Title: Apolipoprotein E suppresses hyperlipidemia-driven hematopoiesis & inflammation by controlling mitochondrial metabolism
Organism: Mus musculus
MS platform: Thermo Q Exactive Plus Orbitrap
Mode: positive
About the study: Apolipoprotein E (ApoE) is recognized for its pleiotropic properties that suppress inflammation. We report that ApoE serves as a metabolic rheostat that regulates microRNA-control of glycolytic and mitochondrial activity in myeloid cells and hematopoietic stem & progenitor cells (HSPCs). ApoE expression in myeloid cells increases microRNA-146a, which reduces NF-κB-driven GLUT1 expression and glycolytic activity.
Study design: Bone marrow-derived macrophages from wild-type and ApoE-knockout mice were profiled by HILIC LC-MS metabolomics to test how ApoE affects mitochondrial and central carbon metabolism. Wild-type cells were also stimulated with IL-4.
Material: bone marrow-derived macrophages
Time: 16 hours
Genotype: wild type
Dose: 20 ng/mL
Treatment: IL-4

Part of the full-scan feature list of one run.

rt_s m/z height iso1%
8 141.139 2.1e6 7
10 74.096 3.4e7 -
10 167.154 2.1e6 10
13 83.060 1.6e7 -
13 165.051 2.8e6 -
18 79.990 4.0e6 -
25 81.045 7.1e6 -
25 165.051 2.5e6 -
37 105.042 3.1e6 -
49 105.042 3.2e6 -
51 95.060 2.0e6 -
53 64.016 2.6e6 -
65 83.060 1.6e7 -
67 132.102 3.1e6 -
67 64.016 2.6e6 -
67 165.051 2.6e6 -
70 83.060 1.5e7 -
70 81.045 7.1e6 -
74 81.045 6.8e6 -
84 64.016 2.7e6 -
86 165.051 2.4e6 -
89 83.060 1.4e7 -
91 81.045 7.1e6 -
117 81.045 6.9e6 -
117 105.042 3.2e6 -
119 83.060 1.4e7 -
122 105.042 3.3e6 -
122 64.016 2.7e6 -
132 81.045 6.8e6 -
139 136.940 1.9e6 -
141 79.990 4.8e6 -
141 105.042 4.2e6 5
143 165.051 3.9e6 -
146 105.042 3.7e6 -
169 83.060 1.7e7 -
172 886.399 9.4e6 55
172 869.371 2.5e6 55
172 702.213 2.0e6 66
172 610.184 2.0e6 52
174 654.332 3.7e7 37
174 886.557 1.0e7 50
174 884.543 9.7e6 55
174 536.166 9.1e6 47
174 680.479 6.2e6 44
174 888.572 4.8e6 43
174 628.194 3.5e6 58
174 862.557 3.4e6 52
174 860.542 3.3e6 54
174 637.304 2.3e6 38
174 695.358 1.8e6 41
175 838.557 7.8e6 49
175 391.284 4.2e6 24
175 840.572 4.0e6 50
175 554.176 2.9e6 41
175 836.542 1.9e6 52
177 422.290 2.7e6 28
180 338.342 4.2e7 25
180 399.251 1.9e7 18
180 228.196 1.4e7 13
180 675.675 1.3e7 49
180 226.180 1.2e7 12
180 244.191 9.3e6 13
180 209.154 3.5e6 14
180 355.368 1.9e6 20
182 414.215 1.5e7 21
182 398.241 1.0e7 -
182 352.321 8.8e6 22
182 434.313 7.3e6 23
182 354.337 5.0e6 25
182 286.238 5.0e6 18
182 64.016 4.0e6 -
182 336.326 3.7e6 25
182 789.466 3.6e6 48
182 269.211 3.1e6 19
182 773.492 3.0e6 42
184 393.286 1.6e8 23
184 376.259 2.1e7 21
184 768.536 1.2e7 46
184 272.222 3.8e6 13
184 255.196 2.5e6 15
185 496.421 2.3e6 31
185 258.207 1.9e6 15
187 324.275 6.9e6 18
187 307.248 2.7e6 16
187 540.447 2.7e6 36
187 584.473 2.6e6 -
187 300.217 2.3e6 14
187 296.258 2.3e6 21
187 424.363 1.9e6 -
187 605.402 1.9e6 -
187 345.204 1.9e6 -
189 404.207 3.7e7 23
189 425.136 9.8e6 24
189 387.181 9.8e6 22
189 388.196 4.9e6 -
189 445.233 4.6e6 -
189 425.149 4.4e6 23
189 409.175 3.2e6 -
189 445.247 3.0e6 22
189 302.233 3.0e6 -
189 409.162 2.8e6 -
189 288.217 2.7e6 -
189 258.170 2.2e6 -
189 283.167 1.9e6 -
196 310.223 1.5e7 14
196 293.196 7.4e6 16
196 228.196 5.8e6 11
196 331.152 4.5e6 16
196 315.178 3.8e6 15
198 214.180 2.3e6 -
199 316.212 4.9e6 15
199 420.202 1.9e6 24
201 212.165 2.3e6 12
203 224.186 5.0e6 9
203 207.159 4.6e6 10
203 271.152 3.1e6 11
203 266.196 2.6e6 -
203 249.170 2.5e6 -
203 287.126 1.8e6 -
204 331.209 1.2e7 16
204 326.254 8.0e6 16
204 309.227 5.9e6 14
204 347.183 5.7e6 16
204 485.358 2.9e6 29
204 123.080 1.9e6 10
206 240.181 4.5e7 10
206 261.110 8.3e6 9
206 245.136 2.9e6 -
206 243.183 2.7e6 26
206 223.154 2.4e6 -
206 521.335 2.2e6 23
206 282.191 2.0e6 -
209 251.185 2.2e8 13
209 273.167 1.1e8 13
209 289.141 5.7e7 13
209 268.212 3.1e7 13
209 83.060 1.8e7 -
209 64.016 3.5e6 -
213 818.604 1.5e7 54
213 822.634 7.6e6 49
213 856.583 4.6e6 52
213 854.567 4.0e6 49
213 858.599 4.0e6 47
213 257.222 3.8e6 20
213 860.614 3.1e6 45
213 862.630 2.6e6 44
213 882.599 1.9e6 47
214 794.604 6.8e7 51
214 834.599 2.5e7 48
214 836.613 1.7e7 51
214 792.589 1.7e7 47
214 832.585 1.6e7 52
214 820.619 1.4e7 55
214 830.569 4.1e6 51
214 88.289 2.8e6 -
214 790.573 2.7e6 48
216 808.583 8.1e7 50
216 810.598 6.4e7 46
216 768.588 5.1e7 51
216 806.569 3.0e7 54
216 766.573 1.1e7 50
216 89.842 3.1e6 -
216 780.588 2.5e6 47
216 90.066 2.2e6 -
216 85.398 2.1e6 -
218 782.568 1.2e8 49
218 772.619 3.4e6 41
218 796.582 3.3e6 67
218 804.553 2.8e6 52
218 774.542 2.5e6 36
218 754.572 2.5e6 50
218 87.063 2.4e6 -
218 778.572 2.2e6 41
219 786.599 5.7e7 48
219 780.552 1.3e7 51
219 193.144 1.1e7 9
219 210.170 6.5e6 10
219 772.583 5.2e6 47
219 744.589 5.2e6 53
219 215.125 4.0e6 -
219 231.099 3.5e6 9
219 84.508 2.7e6 -
219 776.557 2.6e6 43
219 740.558 2.5e6 52
219 87.399 2.2e6 -
219 86.950 2.1e6 -
219 778.536 1.9e6 56
221 760.583 9.7e7 44
221 758.568 5.5e7 48
221 724.527 1.1e7 50
221 746.605 9.0e6 47
221 750.542 8.7e6 46
221 756.552 7.8e6 47
221 718.574 7.4e6 44
221 754.537 6.2e6 44
221 768.553 4.9e6 52
221 748.526 3.8e6 46
221 752.556 3.5e6 57
221 794.568 2.8e6 50
221 792.552 2.6e6 36
